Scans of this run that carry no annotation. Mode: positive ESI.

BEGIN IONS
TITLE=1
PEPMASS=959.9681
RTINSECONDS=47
229.9220 10
272.9362 12
291.0493 12
304.9991 14
335.8958 10
383.1337 8
414.1148 8
481.9814 15
522.9025 9
601.9603 9
674.8936 6
713.9462 7
864.8943 8
870.6451 9
872.0217 10
914.0733 9
957.9961 34
959.9642 100
END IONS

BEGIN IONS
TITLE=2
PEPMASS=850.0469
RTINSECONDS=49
182.9644 3
230.9267 4
235.9782 5
236.9675 5
245.9423 5
258.9648 4
297.9375 3
319.9400 4
359.9519 5
413.1370 4
451.9447 5
501.0139 4
543.9779 4
563.9783 4
675.9858 15
807.9980 100
809.0065 16
850.0475 36
END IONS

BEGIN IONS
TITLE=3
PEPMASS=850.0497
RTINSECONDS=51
234.9657 5
297.9306 6
317.9410 5
319.9393 9
329.9240 5
337.9555 5
391.1491 5
411.9449 10
543.9578 5
563.9623 10
583.9650 6
658.7037 4
675.9799 13
695.9968 5
789.9952 5
808.0054 100
808.9962 18
850.0461 28
END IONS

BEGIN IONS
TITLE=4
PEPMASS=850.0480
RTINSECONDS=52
175.9903 6
246.9235 6
248.9149 4
299.9303 6
319.9333 9
323.2212 5
431.9420 5
436.9583 4
451.9422 7
523.9570 5
563.9795 5
675.9918 13
676.9786 8
698.0180 4
808.0021 100
809.0084 20
809.9971 4
850.0491 37
END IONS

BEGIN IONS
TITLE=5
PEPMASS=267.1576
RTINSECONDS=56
83.0839 9
99.0475 14
109.0978 12
124.0807 13
165.1592 16
188.0835 12
193.1289 17
216.0542 7
221.1923 13
225.1195 13
236.9479 10
249.1463 15
267.1546 100
END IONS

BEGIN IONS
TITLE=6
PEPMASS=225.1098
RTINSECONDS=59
109.1038 17
121.0973 16
142.9230 15
150.0938 20
165.0866 26
168.1145 22
185.0430 5
207.1338 15
225.1126 100
END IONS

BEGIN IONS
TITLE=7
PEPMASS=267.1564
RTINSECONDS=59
93.0695 6
97.0616 7
139.0776 11
149.1291 9
159.1109 9
185.0418 15
185.1172 9
189.1263 9
195.1689 7
199.0543 9
205.1177 10
209.1097 6
227.0958 6
249.1441 8
251.1310 14
251.2321 8
265.1393 13
267.1560 100
END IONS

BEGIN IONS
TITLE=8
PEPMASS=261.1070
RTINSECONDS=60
121.1023 30
163.0283 100
166.1222 25
190.9990 78
193.1500 59
227.1270 25
243.2409 80
245.0606 64
END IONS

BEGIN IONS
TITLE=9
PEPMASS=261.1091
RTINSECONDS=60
111.0838 22
154.0971 13
167.1412 15
199.0662 11
201.1501 14
215.1033 20
217.1947 13
225.1454 8
227.1273 7
239.2319 8
261.1099 100
END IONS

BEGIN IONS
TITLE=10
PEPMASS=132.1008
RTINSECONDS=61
113.0575 24
115.0660 15
132.1039 100
END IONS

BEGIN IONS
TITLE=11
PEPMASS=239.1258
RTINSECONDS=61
95.0490 64
95.0846 94
163.0755 72
169.0886 50
171.1324 44
221.1890 32
222.1225 100
END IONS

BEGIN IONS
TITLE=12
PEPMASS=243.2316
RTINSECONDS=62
85.0987 11
96.0839 9
97.0981 12
101.0610 11
129.0875 23
165.0876 8
183.1017 13
183.1752 11
185.1469 4
203.0640 12
205.1801 14
206.1879 7
209.0882 13
210.1525 14
224.2038 8
225.1578 5
243.2278 100
END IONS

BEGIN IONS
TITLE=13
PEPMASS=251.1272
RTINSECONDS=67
113.0616 86
151.9828 83
193.1188 76
213.0710 17
216.1440 100
233.2169 45
END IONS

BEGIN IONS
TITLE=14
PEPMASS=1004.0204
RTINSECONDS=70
84.0826 13
185.0455 13
337.1107 6
400.9608 7
431.9237 9
436.9836 5
473.2542 6
498.1929 9
501.0592 6
626.0659 11
684.1562 5
691.4316 10
741.8726 5
880.2758 7
944.0005 100
944.9863 38
946.0189 5
955.7103 6
END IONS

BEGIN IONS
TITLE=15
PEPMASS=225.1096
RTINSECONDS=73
80.9465 9
109.0990 12
113.9592 5
115.0783 22
139.9772 11
169.9517 8
171.1137 15
173.1322 14
182.9812 3
184.9807 10
191.1840 13
200.9710 12
206.0921 9
207.1086 25
207.1325 12
209.1528 11
209.1959 15
225.1124 100
END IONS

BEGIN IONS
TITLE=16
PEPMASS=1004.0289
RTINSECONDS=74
238.0975 9
356.9497 9
495.0642 4
506.8181 4
617.6175 10
695.1153 5
749.0693 5
751.4681 6
841.5942 8
845.9554 4
870.7941 4
872.9868 4
879.8935 5
943.9906 100
944.2680 3
944.9914 25
945.0331 13
946.0005 10
END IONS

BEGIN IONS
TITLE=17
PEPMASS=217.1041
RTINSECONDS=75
113.9601 5
141.9962 21
183.1037 16
199.0621 32
217.1055 100
END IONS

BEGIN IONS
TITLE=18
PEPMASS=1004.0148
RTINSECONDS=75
84.0830 15
155.0414 12
194.0790 12
249.1401 7
261.1062 8
446.9594 7
517.9438 7
633.1330 10
644.7864 5
657.9321 8
659.5554 8
763.6324 9
800.8688 11
911.1732 6
921.9866 6
937.9554 12
943.9950 100
944.9688 30
END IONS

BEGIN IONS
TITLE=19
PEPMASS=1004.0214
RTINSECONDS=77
84.0826 39
183.0979 8
307.1953 12
312.8630 11
383.0046 11
461.1263 5
501.1304 4
501.3145 10
644.9354 7
716.1385 7
742.5408 7
918.4282 11
943.9147 7
943.9887 100
944.6010 5
944.7007 4
944.9921 18
946.0109 26
END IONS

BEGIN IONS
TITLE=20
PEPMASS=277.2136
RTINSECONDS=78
81.0739 19
217.7456 5
223.1511 5
233.1232 15
257.1245 29
261.2536 26
272.8586 7
273.1357 50
277.2175 100
END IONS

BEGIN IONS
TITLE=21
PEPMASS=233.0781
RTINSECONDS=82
160.0887 8
233.0790 100
END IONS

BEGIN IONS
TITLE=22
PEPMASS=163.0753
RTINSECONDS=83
95.0857 73
105.0297 100
145.9387 52
END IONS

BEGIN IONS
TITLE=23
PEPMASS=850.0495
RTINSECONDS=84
219.0616 6
232.9344 6
248.9252 8
269.9162 5
302.9346 5
311.1920 10
319.9310 9
320.9145 5
339.9430 6
411.0117 5
431.9447 5
543.9725 5
556.6993 6
675.9743 18
807.9966 100
808.9910 15
809.9905 6
850.0579 23
END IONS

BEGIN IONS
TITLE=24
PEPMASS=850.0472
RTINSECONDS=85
225.9337 11
227.9326 7
236.9616 5
299.9234 8
340.9243 5
348.9836 8
437.9529 6
521.0278 5
523.9630 6
543.9657 9
563.9645 8
563.9902 10
583.9656 8
655.9690 6
675.9875 24
808.0021 100
808.9945 21
850.0463 60
END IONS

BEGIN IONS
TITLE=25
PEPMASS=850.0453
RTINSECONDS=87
245.9228 4
258.9645 3
339.9418 5
349.9878 3
431.9423 3
452.9474 4
472.9411 4
543.9870 5
563.9854 7
575.3847 4
583.9766 7
607.4060 4
630.9630 4
635.9725 5
675.9944 7
808.0026 100
809.0035 14
850.0437 43
END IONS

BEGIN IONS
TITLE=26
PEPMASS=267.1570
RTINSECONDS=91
153.0908 8
165.1617 11
171.1323 8
175.0054 14
179.0078 9
189.1216 2
191.1848 10
227.1077 8
233.2251 9
237.2068 7
239.0969 7
248.1586 7
249.1538 16
249.2161 10
251.2259 10
265.1436 7
267.1555 100
END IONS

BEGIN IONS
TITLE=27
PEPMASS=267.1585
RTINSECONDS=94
107.0504 23
121.0990 12
183.1020 10
206.0587 16
207.0578 10
216.9745 10
239.1341 12
243.9280 9
249.1431 9
249.1749 8
267.1556 100
END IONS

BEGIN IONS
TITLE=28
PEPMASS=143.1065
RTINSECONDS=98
97.1020 27
107.0855 32
115.0368 12
116.9714 9
125.0963 39
143.1093 100
END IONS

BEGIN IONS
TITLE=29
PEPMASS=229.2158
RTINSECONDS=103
89.0595 16
111.1147 14
149.0609 29
165.0831 13
182.0442 9
191.1820 13
204.9553 17
206.9688 21
209.1840 14
210.1566 20
210.1943 23
211.0946 23
211.1632 12
211.1962 6
226.0753 20
229.2122 100
END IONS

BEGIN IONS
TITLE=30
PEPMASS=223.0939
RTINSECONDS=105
165.0632 19
177.0500 16
182.9900 12
204.1200 21
207.1032 34
223.0961 100
END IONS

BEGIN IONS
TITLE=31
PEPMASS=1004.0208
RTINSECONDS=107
83.0613 17
84.0828 17
165.0742 22
259.9456 16
265.1063 29
318.7920 14
365.1227 18
383.0852 11
415.9658 9
477.2446 11
595.7572 16
606.2135 26
658.9743 11
713.9323 13
910.4528 12
911.6298 11
943.9809 100
944.9952 31
END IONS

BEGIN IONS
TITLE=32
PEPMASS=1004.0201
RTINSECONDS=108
84.0802 20
152.0614 17
193.0825 14
200.0496 15
238.1169 21
255.9420 13
279.1281 22
309.1322 17
472.2086 15
486.9047 15
558.0626 16
600.9240 15
725.4333 15
815.6240 13
921.9841 14
937.7950 13
943.9855 100
944.9917 25
END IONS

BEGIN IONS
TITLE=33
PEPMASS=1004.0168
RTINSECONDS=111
197.0801 15
265.1424 14
337.0393 21
349.2737 13
435.8866 11
443.1066 11
462.9524 14
479.2959 5
547.4011 5
580.9973 13
590.6201 6
627.9711 10
729.0621 11
789.9885 9
943.9998 100
944.9880 17
946.0412 15
947.0167 4
END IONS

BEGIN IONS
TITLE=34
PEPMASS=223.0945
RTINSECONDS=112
154.9884 9
159.1148 11
163.0759 6
181.0496 10
194.9979 9
201.0245 9
217.0711 8
221.2219 7
223.0961 100
END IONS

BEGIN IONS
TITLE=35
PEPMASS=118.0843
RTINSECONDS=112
83.9685 5
118.0867 100
END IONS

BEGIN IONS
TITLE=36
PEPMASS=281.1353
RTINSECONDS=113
85.0955 19
97.0635 7
97.0986 16
145.1213 13
163.1462 9
191.0298 12
191.0809 17
207.1008 13
207.1711 22
217.1193 15
223.1036 13
237.2309 14
239.0921 23
263.2371 17
265.2473 10
279.2118 15
279.2401 8
281.1366 100
END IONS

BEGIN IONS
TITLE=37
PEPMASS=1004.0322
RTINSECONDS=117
84.0796 13
181.0563 15
247.0614 13
305.1258 13
307.1094 17
320.9176 12
383.1338 19
430.1241 12
531.2054 14
591.9482 15
600.0886 18
602.1561 14
707.4409 20
759.9570 12
880.8612 14
923.0088 14
943.9935 100
944.9836 29
END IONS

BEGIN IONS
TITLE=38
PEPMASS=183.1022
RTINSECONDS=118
97.0656 15
97.9697 32
113.9645 10
138.0612 12
141.9574 4
143.9616 10
143.9953 13
149.9851 12
159.9693 48
165.0892 25
183.0987 100
END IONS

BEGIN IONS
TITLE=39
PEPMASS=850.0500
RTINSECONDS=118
232.0693 6
233.0822 6
319.9323 8
339.9356 6
359.9460 10
462.0173 5
475.1394 6
543.9591 7
552.0008 8
563.9699 12
655.9495 6
675.9790 12
677.9877 5
808.0009 100
808.9981 24
809.9911 5
811.0151 5
850.0501 40
END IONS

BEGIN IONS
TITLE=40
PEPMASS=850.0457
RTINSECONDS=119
227.9281 5
248.9240 5
299.9226 5
322.9335 5
359.9493 7
363.1056 7
369.2018 5
411.9385 8
419.9860 6
431.9539 8
543.9639 18
563.9718 9
655.9680 11
675.9803 19
693.9981 7
808.0040 100
808.9912 13
850.0555 36
END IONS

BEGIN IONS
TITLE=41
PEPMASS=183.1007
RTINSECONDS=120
97.0601 9
97.9704 12
98.0568 7
125.0625 11
126.0660 9
131.9711 8
137.0973 11
141.9557 10
153.0478 6
155.0670 9
158.9704 11
159.9683 38
165.0928 28
183.0983 100
END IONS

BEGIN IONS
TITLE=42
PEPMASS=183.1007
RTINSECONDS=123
95.0742 15
97.9676 16
113.9600 7
121.0978 22
125.0568 24
127.0780 19
131.9769 17
132.9691 17
137.0613 15
141.9603 54
159.9689 80
160.9668 5
164.9524 22
165.0900 34
175.0235 12
177.9792 14
179.9694 11
183.0989 100
END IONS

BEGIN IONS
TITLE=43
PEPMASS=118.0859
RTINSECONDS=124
118.0862 100
118.1198 16
118.5046 5
END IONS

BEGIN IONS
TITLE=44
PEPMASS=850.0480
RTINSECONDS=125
166.9405 4
225.9288 6
236.9725 5
248.9143 5
252.9714 5
299.9262 12
327.9283 6
342.9352 5
369.1253 4
431.9440 5
510.8770 4
563.9716 7
583.9855 5
655.9708 5
675.9809 23
808.0045 100
809.0232 18
850.0547 32
END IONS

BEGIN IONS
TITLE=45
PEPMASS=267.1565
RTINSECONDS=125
127.0750 10
139.1107 12
153.0936 13
163.1114 10
175.0819 15
185.1226 8
208.0925 12
209.1998 6
248.1403 8
249.1480 9
265.1058 11
265.1461 20
267.1550 100
END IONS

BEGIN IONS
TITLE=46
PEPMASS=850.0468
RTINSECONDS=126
164.9577 5
225.9135 5
246.9188 6
248.9173 5
275.1089 5
299.9180 6
317.9449 6
319.9306 8
390.9413 6
413.9498 5
452.9540 5
543.9545 6
563.9662 7
675.9985 15
676.9791 5
808.0012 100
808.9944 23
850.0557 48
END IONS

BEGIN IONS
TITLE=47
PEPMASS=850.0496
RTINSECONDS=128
221.9525 10
245.9366 12
248.9155 10
254.9586 5
299.9250 7
320.9148 7
337.9491 4
518.1182 4
552.9582 4
561.1966 4
563.9722 6
564.9291 4
656.9844 4
675.9850 18
808.0037 100
809.0011 15
810.0020 5
850.0527 38
END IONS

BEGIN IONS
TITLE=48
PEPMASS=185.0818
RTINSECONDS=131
84.0435 8
121.0637 11
125.0610 6
139.0428 13
153.0518 27
154.0636 6
158.1152 7
167.1033 7
181.1222 6
181.9548 15
185.0836 100
END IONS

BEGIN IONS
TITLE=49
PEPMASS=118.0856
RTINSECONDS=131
100.0762 22
118.0862 100
END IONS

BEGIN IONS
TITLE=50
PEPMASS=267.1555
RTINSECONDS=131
99.1141 6
161.0622 4
172.1196 7
227.1958 6
228.0790 2
233.2193 7
238.0750 13
239.9607 6
250.1533 7
251.2428 13
267.1555 100
END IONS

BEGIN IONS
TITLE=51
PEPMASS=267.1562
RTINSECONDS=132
135.1181 16
139.0739 6
168.0736 12
181.1187 11
203.1392 15
245.0355 14
249.0139 11
249.1039 10
249.1479 31
251.1511 15
257.0121 27
267.1561 100
END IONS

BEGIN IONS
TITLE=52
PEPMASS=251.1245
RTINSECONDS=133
159.9922 8
160.0767 9
207.0994 12
210.1088 8
224.1651 4
235.1210 5
249.1426 7
251.1223 100
END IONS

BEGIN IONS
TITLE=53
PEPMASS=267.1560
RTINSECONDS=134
109.0998 14
139.1121 24
185.1379 17
239.0158 11
249.1370 18
249.2160 17
251.2366 9
265.1380 8
267.1535 100
END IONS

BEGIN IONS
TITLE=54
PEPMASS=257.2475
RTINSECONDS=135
76.0722 21
101.0613 12
107.0826 16
113.1346 20
164.7984 4
165.0947 22
167.0722 17
209.1252 13
211.0076 25
215.0544 20
215.1985 33
252.0428 12
255.7223 6
257.2445 100
END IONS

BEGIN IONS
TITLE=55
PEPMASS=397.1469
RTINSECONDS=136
167.0704 12
185.0777 19
199.1476 5
210.9964 15
231.1656 7
237.0018 15
285.1080 7
304.1775 18
335.1639 11
337.1056 10
345.1359 15
377.1887 10
377.2657 4
379.1670 18
395.1305 15
397.1502 100
END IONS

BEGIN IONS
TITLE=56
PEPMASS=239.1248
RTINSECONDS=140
110.0571 21
113.9653 19
131.0853 6
163.0812 43
205.1937 14
211.0620 21
239.1217 100
END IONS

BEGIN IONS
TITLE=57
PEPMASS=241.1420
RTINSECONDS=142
129.0863 11
135.1154 11
151.0727 15
153.1295 10
163.0759 12
183.1011 17
205.1963 13
223.1230 13
225.1346 10
241.1402 100
END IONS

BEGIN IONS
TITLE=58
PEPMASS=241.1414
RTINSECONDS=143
103.0668 8
106.0401 9
153.0848 9
177.0947 10
178.1287 11
200.9661 9
213.9754 10
223.0763 8
223.2068 12
225.1134 10
225.1496 7
241.1413 100
END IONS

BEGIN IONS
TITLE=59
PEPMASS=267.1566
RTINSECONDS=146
132.1002 7
152.8852 6
171.0757 6
183.0051 6
190.1003 7
194.0854 7
203.0745 6
205.0775 6
207.0630 6
209.1151 6
219.0941 8
231.1002 6
231.1254 8
237.1130 7
249.1090 90
249.1437 8
250.1140 23
267.1550 100
END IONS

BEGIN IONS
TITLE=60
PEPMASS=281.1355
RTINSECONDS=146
127.0402 12
129.0910 13
138.0533 8
175.1118 8
182.9784 8
205.1259 11
223.2032 6
229.1204 12
237.0479 6
262.1966 8
263.1623 9
263.2309 6
264.1187 7
265.1389 15
265.2510 16
266.2526 10
279.1220 14
281.1350 100
END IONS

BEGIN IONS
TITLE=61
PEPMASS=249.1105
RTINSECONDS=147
116.0696 35
131.0841 57
146.0186 65
187.0730 71
189.0946 48
190.0658 45
201.0121 45
204.0707 43
215.0906 37
231.1403 44
245.1162 100
END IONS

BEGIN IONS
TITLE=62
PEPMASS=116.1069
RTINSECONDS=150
75.0247 7
76.0314 11
116.1057 100
END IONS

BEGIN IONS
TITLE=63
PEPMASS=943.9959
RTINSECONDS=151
163.0746 11
361.0316 14
363.1250 14
371.0791 11
385.0898 10
423.1318 25
426.2299 10
445.1067 14
446.0846 12
469.1034 12
480.6802 14
483.1841 94
484.1869 36
485.1472 10
502.1684 14
503.1620 11
922.0514 11
943.9847 100
END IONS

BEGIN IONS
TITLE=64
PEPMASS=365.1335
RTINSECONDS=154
103.0368 63
109.0997 82
115.0730 70
162.0739 60
167.0682 72
181.0876 69
183.1042 53
192.0787 74
232.0835 54
234.1223 55
241.0880 63
243.1008 84
261.0723 72
309.1212 66
311.2230 57
321.1652 78
329.1857 100
363.1341 65
END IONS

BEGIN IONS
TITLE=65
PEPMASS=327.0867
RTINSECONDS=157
93.0729 7
110.0604 6
147.0392 13
163.0352 7
163.0761 8
167.0662 7
175.0392 52
176.0427 9
211.1298 6
217.0505 26
242.2198 8
293.1767 9
309.0661 12
311.1055 8
324.0025 8
325.1212 9
325.1599 11
327.0903 100
END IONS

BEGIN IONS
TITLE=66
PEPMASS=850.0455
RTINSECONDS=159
183.0302 5
247.0088 6
299.9254 4
319.9399 6
379.0563 4
401.1925 4
441.9933 6
460.9867 5
471.9609 5
519.1429 4
544.9711 5
605.2149 6
607.2186 4
675.9868 10
696.0005 7
808.0052 100
808.9985 13
850.0518 30
END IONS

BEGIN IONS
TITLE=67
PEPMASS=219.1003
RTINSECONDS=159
159.0798 9
175.0691 7
176.9438 6
185.1224 8
188.0826 6
189.0988 15
197.0084 9
201.1071 2
202.1402 6
219.0985 100
END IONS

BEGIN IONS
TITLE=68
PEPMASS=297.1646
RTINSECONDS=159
113.1346 15
136.1216 10
175.1086 13
199.1700 11
207.0966 14
212.0789 18
226.0948 11
237.2213 25
239.2379 12
249.1842 12
253.1654 13
257.2470 27
258.2392 12
275.0550 11
279.1342 23
280.1418 11
295.1472 18
297.1651 100
END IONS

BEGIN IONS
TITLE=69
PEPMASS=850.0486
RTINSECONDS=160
181.0526 4
219.1060 4
277.9511 5
288.0121 6
307.1398 3
311.1459 4
327.0839 3
338.9291 4
399.1568 4
467.1873 3
563.1406 3
583.9531 3
593.2154 3
635.9677 4
675.9917 15
808.0062 100
809.0018 7
850.0414 27
END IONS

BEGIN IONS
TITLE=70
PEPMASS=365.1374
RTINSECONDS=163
95.0803 6
166.0713 6
167.0721 5
188.1105 8
207.0595 6
207.0983 4
209.0715 5
250.0842 5
250.2163 4
275.2094 5
317.0666 5
317.1132 6
321.1414 5
347.1884 4
363.1497 3
363.1839 7
363.2876 11
365.1382 100
END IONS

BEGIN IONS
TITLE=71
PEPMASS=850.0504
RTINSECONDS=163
219.0977 7
228.9131 9
230.9332 7
245.9325 9
309.1370 7
319.9580 7
371.2052 12
451.9683 9
471.9431 11
575.2241 10
583.9770 9
605.2269 37
606.2271 11
675.9963 16
808.0039 100
809.0093 20
809.9984 6
850.0477 49
END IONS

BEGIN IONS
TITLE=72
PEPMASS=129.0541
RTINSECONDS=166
101.0588 100
102.0630 7
112.0682 6
129.0521 78
END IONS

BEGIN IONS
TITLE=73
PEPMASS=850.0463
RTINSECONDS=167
137.1312 8
175.9913 5
203.1438 6
228.9070 7
299.9278 7
319.9331 17
461.1692 6
465.1292 6
506.1465 8
523.9518 11
543.9637 11
563.9608 6
627.9984 9
675.9813 15
807.9993 100
808.9974 10
809.9863 7
850.0423 38
END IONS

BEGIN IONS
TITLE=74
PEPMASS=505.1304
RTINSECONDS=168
110.0588 9
186.0849 10
199.0009 7
219.1293 9
233.0824 8
235.1284 7
249.1205 9
251.0371 9
261.1078 9
265.1362 7
275.1218 9
277.0903 11
293.1299 8
329.1444 10
344.1614 9
445.1852 9
446.2213 8
505.1364 100
END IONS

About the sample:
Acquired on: maXis
Run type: blank
Study: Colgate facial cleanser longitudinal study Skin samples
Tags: Facial cleanser, skin, temporal
